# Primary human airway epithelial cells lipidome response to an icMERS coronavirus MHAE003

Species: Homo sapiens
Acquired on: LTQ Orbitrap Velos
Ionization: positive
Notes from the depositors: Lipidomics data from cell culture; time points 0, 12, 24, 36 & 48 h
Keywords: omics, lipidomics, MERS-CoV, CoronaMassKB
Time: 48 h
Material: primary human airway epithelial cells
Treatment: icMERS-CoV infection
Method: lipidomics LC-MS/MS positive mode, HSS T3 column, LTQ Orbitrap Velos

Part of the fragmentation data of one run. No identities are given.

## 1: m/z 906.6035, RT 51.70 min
889.957 | 999
889.012 | 941
871.773 | 842
498.846 | 599
341.264 | 569
605.855 | 544
794.771 | 535
790.900 | 534
898.188 | 519
848.017 | 491
745.298 | 485
430.091 | 466
633.972 | 440
766.820 | 433
398.349 | 417
761.932 | 400
419.428 | 399
846.431 | 395

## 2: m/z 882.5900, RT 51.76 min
864.939 | 999
825.038 | 664
771.037 | 467
696.503 | 434
697.796 | 419
846.317 | 396
705.179 | 347
752.991 | 344
865.781 | 277
290.301 | 272
402.432 | 258
542.977 | 243
663.694 | 236
479.833 | 235
630.381 | 224
601.752 | 213
854.906 | 210
849.761 | 195

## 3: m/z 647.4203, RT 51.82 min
591.359 | 999
647.422 | 873
535.297 | 543
479.235 | 63

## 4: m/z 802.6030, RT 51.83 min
603.779 | 999
184.158 | 899
784.868 | 705
743.705 | 553
617.876 | 239
744.862 | 188
742.682 | 151
683.734 | 116
768.840 | 74
504.582 | 69
619.775 | 67
547.809 | 66
766.973 | 62
784.035 | 60
522.553 | 44
715.719 | 44
726.767 | 43
503.483 | 37

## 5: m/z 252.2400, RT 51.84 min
180.222 | 999
180.945 | 107
113.138 | 26

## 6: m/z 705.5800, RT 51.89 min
184.073 | 999
185.077 | 271
186.077 | 118

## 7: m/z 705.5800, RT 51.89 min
184.130 | 999
185.108 | 317
687.795 | 153
186.148 | 96
686.753 | 55

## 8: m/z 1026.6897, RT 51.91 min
540.774 | 999
864.842 | 397
702.924 | 239
522.768 | 210
1009.057 | 53

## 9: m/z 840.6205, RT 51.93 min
655.797 | 999
822.899 | 460
709.858 | 284
708.926 | 261
782.942 | 211
707.841 | 195
184.067 | 125
654.862 | 93
647.616 | 88
823.861 | 88
729.076 | 78
780.894 | 77
681.062 | 63
781.999 | 61
653.861 | 59
764.783 | 54
585.842 | 51
574.597 | 47

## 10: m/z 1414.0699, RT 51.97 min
707.776 | 999
706.812 | 915
708.775 | 221
721.821 | 160
720.798 | 130
890.903 | 74
889.893 | 47
1354.402 | 35
722.817 | 29
891.971 | 27

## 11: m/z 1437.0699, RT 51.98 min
730.783 | 999
706.793 | 944
731.788 | 392
707.770 | 342
744.884 | 141
720.797 | 132
913.887 | 65
721.828 | 59
745.938 | 55
889.912 | 54
1377.443 | 38
914.921 | 34
1378.507 | 28
890.950 | 24

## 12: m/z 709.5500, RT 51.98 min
184.123 | 999
185.135 | 342
186.090 | 136

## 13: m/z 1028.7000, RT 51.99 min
541.763 | 999
542.751 | 922
866.902 | 853
540.704 | 646
866.003 | 383
704.800 | 264
703.926 | 254
522.765 | 191
864.974 | 168
523.730 | 160
524.716 | 154
702.978 | 153
1011.069 | 86
917.335 | 30
627.850 | 23
543.663 | 23
498.550 | 22
930.967 | 21

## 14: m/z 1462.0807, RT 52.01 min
756.789 | 999
706.764 | 873
757.790 | 395
707.781 | 280
770.815 | 136
720.784 | 130
939.884 | 62
771.782 | 56
889.939 | 49
1404.500 | 37
1403.448 | 36
721.767 | 33
940.899 | 27
732.855 | 23
730.891 | 22
731.818 | 21

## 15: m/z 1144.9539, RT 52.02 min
1127.219 | 999
858.377 | 885
706.745 | 721
1128.237 | 694
362.219 | 667
559.936 | 665
979.796 | 580
962.248 | 557
618.795 | 547
641.663 | 546
762.068 | 539
659.098 | 506
1013.301 | 503
726.458 | 502
1030.215 | 484
769.071 | 473
1084.873 | 470
1006.325 | 442

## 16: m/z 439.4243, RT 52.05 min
115.127 | 999
185.203 | 693
383.391 | 32
284.357 | 31
201.242 | 31
141.152 | 28

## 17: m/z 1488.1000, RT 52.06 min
782.822 | 999
706.764 | 729
796.828 | 126
720.754 | 110
757.822 | 64
965.855 | 59
730.754 | 52
731.822 | 48
756.797 | 46
1429.521 | 44
889.901 | 41
783.752 | 36
781.940 | 32
780.739 | 25
966.902 | 23

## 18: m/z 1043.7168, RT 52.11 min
730.864 | 999
1026.080 | 174
1012.118 | 107
858.071 | 91
938.453 | 77
701.969 | 75
1025.277 | 60
984.249 | 52
628.841 | 51
681.657 | 48
421.422 | 46
706.870 | 39
834.733 | 39
409.267 | 38
809.088 | 36
962.252 | 36
685.998 | 35
888.851 | 34

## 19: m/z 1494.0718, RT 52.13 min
706.777 | 999
787.917 | 893
788.982 | 799
707.851 | 774
786.891 | 547
785.925 | 307
801.862 | 197
802.943 | 182
1476.560 | 174
708.852 | 172
784.951 | 159
800.908 | 134
721.960 | 130
710.768 | 126
1458.390 | 126
1346.936 | 113
971.951 | 113
1434.763 | 94

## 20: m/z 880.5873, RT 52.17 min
862.875 | 999
820.932 | 941
310.359 | 741
340.378 | 621
864.092 | 550
822.797 | 528
556.745 | 483
603.819 | 397
309.363 | 390
623.697 | 361
675.740 | 328
834.883 | 296
722.152 | 290
624.963 | 278
818.244 | 248
598.850 | 236
557.467 | 230
601.810 | 229

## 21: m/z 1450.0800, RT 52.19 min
744.788 | 999
706.738 | 992
745.803 | 400
707.748 | 350
758.783 | 153
720.783 | 131
721.765 | 66
927.953 | 65
889.807 | 63
759.841 | 62
1391.413 | 49
1392.454 | 36
928.956 | 25
890.797 | 21

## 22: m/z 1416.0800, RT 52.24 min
184.073 | 999
185.077 | 221
186.078 | 112
125.000 | 42

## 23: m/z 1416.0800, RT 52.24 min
708.792 | 999
707.808 | 911
709.779 | 499
706.799 | 416
722.828 | 175
721.849 | 139
710.753 | 79
891.916 | 78
723.803 | 69
1356.388 | 59
720.857 | 55
891.064 | 46
892.967 | 45
1357.403 | 22

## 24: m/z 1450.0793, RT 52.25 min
744.744 | 999
706.749 | 839
758.832 | 169
720.836 | 139
927.906 | 76
889.832 | 57
1391.514 | 34
745.730 | 33
720.164 | 23
829.968 | 21

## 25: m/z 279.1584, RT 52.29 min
205.171 | 999
149.077 | 158
261.308 | 24

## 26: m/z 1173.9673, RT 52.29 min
1141.052 | 999
1016.316 | 819
1158.390 | 770
732.567 | 645
902.339 | 604
1138.049 | 548
1097.092 | 542
811.850 | 505
763.773 | 480
1010.380 | 474
817.797 | 446
497.681 | 446
442.134 | 405
1006.792 | 401
1026.052 | 391
1100.755 | 379
864.736 | 349
1039.266 | 324

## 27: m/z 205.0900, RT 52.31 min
146.991 | 999
135.076 | 388
169.201 | 341
150.199 | 211
145.115 | 187
145.938 | 125
195.219 | 83

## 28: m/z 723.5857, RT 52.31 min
184.073 | 999
723.588 | 942
340.321 | 803
623.499 | 200
184.169 | 198
302.196 | 180
102.091 | 139
185.077 | 78
123.117 | 50
583.467 | 47
366.337 | 43
202.107 | 42
283.263 | 34
422.400 | 25

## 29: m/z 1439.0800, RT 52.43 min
732.775 | 999
706.759 | 900
733.761 | 410
707.757 | 390
746.764 | 148
720.787 | 142
731.853 | 75
889.798 | 58
1379.365 | 57
721.871 | 54
747.851 | 49
915.880 | 47
1380.357 | 41
708.710 | 38
730.806 | 28
890.935 | 22
916.855 | 22

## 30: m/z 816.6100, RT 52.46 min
631.764 | 999
184.133 | 491
630.811 | 174
629.758 | 118
798.869 | 112
731.742 | 95
561.709 | 71
632.434 | 34

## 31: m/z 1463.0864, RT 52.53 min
732.794 | 999
733.791 | 327
746.820 | 129
915.892 | 61
747.825 | 52
757.831 | 36
707.808 | 35
758.781 | 31
1405.454 | 25
916.943 | 25
756.826 | 24
706.817 | 23
708.863 | 21

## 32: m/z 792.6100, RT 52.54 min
607.767 | 999
774.848 | 776
605.757 | 382
733.724 | 304
606.687 | 249
734.875 | 218
184.101 | 158
707.779 | 132
647.729 | 121
604.899 | 96
773.884 | 87
609.694 | 66
651.828 | 60
616.688 | 56
634.731 | 55
775.882 | 55
705.747 | 50
522.578 | 50

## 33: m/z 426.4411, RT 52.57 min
408.419 | 999
366.375 | 101
396.418 | 97
310.312 | 53
398.434 | 49
300.326 | 47
327.379 | 43
184.075 | 32
378.390 | 31
423.427 | 29
383.795 | 26

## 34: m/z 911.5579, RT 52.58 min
651.753 | 999
283.115 | 476
629.780 | 294
283.753 | 75
669.788 | 66
650.778 | 30
652.627 | 21

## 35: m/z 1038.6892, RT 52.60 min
1020.976 | 999
534.679 | 370
1007.077 | 321
858.984 | 133
757.875 | 97
876.938 | 89
552.567 | 62
1003.251 | 48
875.865 | 43
978.941 | 43
980.941 | 39
755.893 | 38
516.459 | 36
603.929 | 36
577.851 | 36
561.822 | 35
940.578 | 35
696.870 | 34

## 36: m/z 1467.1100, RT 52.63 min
733.832 | 999
734.790 | 615
732.815 | 537
747.799 | 143
748.802 | 108
735.784 | 98
746.784 | 71
916.911 | 68
1407.442 | 52
917.960 | 43

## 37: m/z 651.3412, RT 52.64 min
634.370 | 999
322.141 | 330
632.923 | 114
595.514 | 69
594.593 | 65

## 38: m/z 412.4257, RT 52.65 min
301.360 | 999
396.202 | 830
382.657 | 621
376.897 | 454
383.667 | 452
370.454 | 450
380.182 | 385
341.346 | 365
357.434 | 352
198.255 | 243
211.037 | 232
142.186 | 215
338.367 | 213
252.277 | 209
161.194 | 201
287.303 | 200

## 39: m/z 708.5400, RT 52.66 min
184.073 | 999
185.077 | 249
186.077 | 101
708.543 | 32

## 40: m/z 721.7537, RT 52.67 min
184.073 | 999
368.389 | 139
185.077 | 139
186.076 | 68
198.089 | 63
537.552 | 52
462.266 | 38
125.862 | 37
99.040 | 36
577.924 | 36
296.700 | 34
151.826 | 33
127.016 | 33
345.032 | 33
158.127 | 32
385.959 | 30
456.670 | 30
91.104 | 30

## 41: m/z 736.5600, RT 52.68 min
184.073 | 999
186.078 | 480
185.077 | 457
187.081 | 119
125.000 | 32
188.082 | 21

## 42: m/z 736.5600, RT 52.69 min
184.177 | 999
185.159 | 571
186.179 | 532
187.159 | 127
595.766 | 76
693.715 | 56
718.981 | 28
188.188 | 27

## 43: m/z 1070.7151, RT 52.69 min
584.766 | 999
908.816 | 423
746.691 | 226
498.553 | 103
566.796 | 95
1053.063 | 72
757.771 | 29
912.940 | 25
756.861 | 23
928.984 | 20

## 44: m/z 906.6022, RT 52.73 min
889.022 | 999
429.317 | 339
875.089 | 203
629.745 | 199
886.414 | 176
566.540 | 150
607.731 | 143
627.892 | 133
248.766 | 131
897.397 | 123
890.055 | 120
748.706 | 117
281.301 | 117
598.232 | 115
647.018 | 99
871.894 | 97
870.573 | 96
880.658 | 95

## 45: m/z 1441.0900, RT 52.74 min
733.844 | 999
707.821 | 949
734.820 | 684
708.797 | 606
732.817 | 577
706.799 | 532
747.862 | 157
721.857 | 132
735.876 | 115
1381.421 | 97
720.822 | 96
722.839 | 92
748.926 | 90
746.837 | 82
916.964 | 74
709.805 | 68
917.891 | 67
892.002 | 52

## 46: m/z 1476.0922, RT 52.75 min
744.770 | 999
732.758 | 974
758.772 | 142
746.812 | 127
1417.458 | 75
744.094 | 72
927.900 | 55
742.744 | 54
915.849 | 49
1110.308 | 45
733.801 | 35
770.866 | 29
745.654 | 23
706.826 | 20

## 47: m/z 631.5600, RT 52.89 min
346.401 | 999
613.840 | 603
342.409 | 519
271.338 | 306
557.739 | 246
575.699 | 153
291.308 | 139
267.307 | 138
556.883 | 122
519.680 | 106
131.116 | 97
181.056 | 92
203.194 | 85
175.220 | 79
163.168 | 72
160.184 | 68
539.760 | 67
574.822 | 66

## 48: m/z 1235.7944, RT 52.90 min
1217.929 | 999
973.568 | 387
1123.258 | 375
659.578 | 373
1175.189 | 362
1134.490 | 340
743.950 | 326
1192.812 | 301
1209.986 | 294
637.614 | 279
1159.378 | 269
1122.378 | 259
971.231 | 255
675.651 | 250
1148.488 | 245
1050.616 | 203
740.875 | 199
1063.939 | 196

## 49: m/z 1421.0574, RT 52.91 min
690.756 | 999
732.775 | 836
746.885 | 144
704.746 | 137
915.845 | 80
733.798 | 72
689.797 | 65
1363.400 | 63
873.917 | 43
691.487 | 35
688.901 | 35

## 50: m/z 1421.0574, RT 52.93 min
688.855 | 999
732.822 | 959
733.873 | 717
689.831 | 427
746.857 | 203
871.964 | 177
915.946 | 155
707.725 | 122
703.723 | 109
690.926 | 103
714.897 | 91
1389.651 | 75
749.582 | 64
732.035 | 63
747.938 | 60
1412.590 | 57
702.743 | 55
917.063 | 53

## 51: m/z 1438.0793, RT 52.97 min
732.789 | 999
706.765 | 797
915.899 | 225
705.888 | 125
746.811 | 121
720.900 | 110
733.836 | 98
916.887 | 91
1379.511 | 52
889.961 | 42
732.104 | 35
917.873 | 23
707.642 | 21

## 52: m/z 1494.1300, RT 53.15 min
760.829 | 999
759.826 | 926
734.788 | 859
733.811 | 838
761.817 | 527
732.801 | 394
735.781 | 371
758.859 | 366
748.834 | 135
774.852 | 128
747.829 | 128
773.846 | 111
1434.472 | 106
762.819 | 80
749.822 | 77
775.892 | 74
918.024 | 62
943.887 | 59

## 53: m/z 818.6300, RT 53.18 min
733.773 | 999
633.846 | 419
800.903 | 324
760.863 | 294
801.819 | 231
677.721 | 193
732.897 | 168
758.653 | 154
518.545 | 145
184.148 | 137
759.677 | 99
246.209 | 98
632.847 | 77
696.853 | 72
652.174 | 70
617.640 | 70
688.731 | 66
185.195 | 65

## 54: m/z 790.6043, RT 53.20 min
732.782 | 999
605.748 | 839
604.754 | 129
603.794 | 93
772.807 | 62
731.962 | 46
733.505 | 46
184.201 | 25

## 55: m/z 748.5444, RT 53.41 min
184.134 | 999
563.738 | 840
730.799 | 328
688.700 | 280
689.804 | 180
607.759 | 100
564.682 | 63
565.785 | 55
690.752 | 43
198.198 | 37
185.182 | 32
388.442 | 22
547.786 | 22
309.351 | 22
731.870 | 21

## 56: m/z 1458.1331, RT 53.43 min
882.970 | 999
883.962 | 489
1343.053 | 103
308.247 | 91
1451.496 | 78
1129.070 | 65
760.244 | 48
1194.037 | 45
1114.756 | 42
894.394 | 40
1289.170 | 39
489.556 | 39
1372.621 | 38
1249.666 | 38
1298.278 | 34
1400.772 | 33
725.339 | 33
1229.097 | 33

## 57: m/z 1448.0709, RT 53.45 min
716.766 | 999
732.739 | 960
690.781 | 677
758.794 | 543
733.815 | 214
1389.368 | 163
746.804 | 136
704.883 | 126
715.839 | 119
714.799 | 115
772.985 | 91
730.883 | 77
915.983 | 77
734.817 | 68
941.925 | 67
759.822 | 61
689.830 | 48
899.858 | 46

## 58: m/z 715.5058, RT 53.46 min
184.140 | 999
575.688 | 589
574.687 | 344
573.693 | 74
185.190 | 31

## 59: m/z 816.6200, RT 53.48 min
631.888 | 999
758.894 | 595
184.204 | 323
631.054 | 216
629.825 | 140
758.048 | 68
632.831 | 52
482.559 | 37
703.860 | 35
799.006 | 32
579.981 | 28
759.743 | 24
529.657 | 23

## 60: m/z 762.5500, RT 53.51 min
184.073 | 999
185.077 | 400
186.077 | 398
187.081 | 91

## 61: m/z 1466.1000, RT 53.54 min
733.830 | 999
732.868 | 894
734.810 | 217
747.838 | 159
746.867 | 128
917.015 | 71
759.852 | 67
1406.474 | 51
706.926 | 47
758.903 | 44
707.828 | 41
915.969 | 39
748.813 | 39
760.883 | 31
1407.422 | 27
944.015 | 25
943.007 | 24

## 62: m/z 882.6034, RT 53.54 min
308.307 | 999
865.055 | 914
822.998 | 602
696.759 | 597
742.953 | 447
851.024 | 372
575.751 | 235
613.978 | 221
806.884 | 219
312.380 | 214
587.759 | 198
296.286 | 188
824.165 | 171
834.046 | 161
741.916 | 154
865.938 | 152
309.288 | 139
494.026 | 137

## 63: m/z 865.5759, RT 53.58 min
734.761 | 999
733.788 | 274
732.829 | 139
605.837 | 84
847.906 | 60
680.789 | 60
735.872 | 38
848.856 | 34
581.494 | 23
808.070 | 23

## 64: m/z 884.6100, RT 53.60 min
826.873 | 999
867.010 | 915
824.837 | 711
867.881 | 505
630.474 | 441
690.794 | 325
587.871 | 298
504.765 | 296
541.297 | 291
699.985 | 271
853.030 | 259
562.031 | 255
698.752 | 250
848.999 | 244
352.388 | 237
863.691 | 213
851.091 | 205
849.911 | 196

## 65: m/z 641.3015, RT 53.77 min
624.353 | 999
340.127 | 274
623.086 | 83
585.719 | 32
625.075 | 29
622.126 | 25
268.192 | 22

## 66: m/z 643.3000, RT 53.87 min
626.379 | 999
342.127 | 211
625.247 | 173
341.189 | 79
340.257 | 55
627.038 | 44
623.883 | 27

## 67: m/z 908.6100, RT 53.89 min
584.751 | 999
722.814 | 182
891.017 | 125
714.847 | 91
585.576 | 71
746.891 | 57
566.884 | 46
603.895 | 31
859.101 | 30
723.802 | 26
287.152 | 25
570.689 | 24
890.088 | 24
832.749 | 23
891.985 | 23
389.044 | 21
846.115 | 20

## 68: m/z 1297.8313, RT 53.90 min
758.918 | 999
759.884 | 176
760.890 | 170
1007.199 | 73
540.798 | 69
626.066 | 61
978.531 | 58
1206.939 | 54
597.613 | 46
1180.558 | 41
520.479 | 39
1205.797 | 37
1056.506 | 33
845.653 | 32
761.915 | 30
1168.382 | 29
1181.865 | 29
867.692 | 26

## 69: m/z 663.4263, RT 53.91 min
522.524 | 999
551.335 | 285
495.267 | 261
607.394 | 175
307.263 | 85
551.260 | 52
308.267 | 41
309.279 | 36
255.230 | 29
184.073 | 26
439.205 | 23

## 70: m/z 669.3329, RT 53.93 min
613.569 | 999
651.851 | 989
650.717 | 706
652.711 | 506
571.706 | 267
544.792 | 229
624.756 | 191
552.819 | 171
545.796 | 151
567.697 | 136
557.907 | 105
633.803 | 104
623.617 | 102
566.755 | 101
522.738 | 95
505.709 | 94
569.612 | 80
622.093 | 79

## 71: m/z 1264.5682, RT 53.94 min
758.780 | 999
1224.590 | 543
1245.555 | 465
813.736 | 366
1153.487 | 365
761.870 | 364
1203.949 | 352
759.906 | 341
1247.359 | 339
621.595 | 314
1248.327 | 284
1207.349 | 272
1093.303 | 260
771.166 | 258
506.510 | 255
676.357 | 245
1152.250 | 241
1018.607 | 239

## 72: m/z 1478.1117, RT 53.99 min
758.757 | 999
720.757 | 850
734.786 | 130
772.897 | 114
941.877 | 59
1419.444 | 54
903.847 | 50
732.818 | 41
746.796 | 37
719.957 | 24
759.775 | 23

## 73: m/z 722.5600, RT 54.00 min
184.141 | 999
597.697 | 256
185.143 | 172
598.690 | 121
186.024 | 37

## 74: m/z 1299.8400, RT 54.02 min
758.849 | 999
759.863 | 644
760.896 | 241
1209.001 | 108
540.885 | 77
1282.294 | 77
1188.500 | 65
732.767 | 59
1031.624 | 40
519.516 | 39
1009.050 | 39
722.791 | 38
1181.825 | 36
1208.300 | 32
611.878 | 31
938.728 | 30
684.811 | 28
541.811 | 27
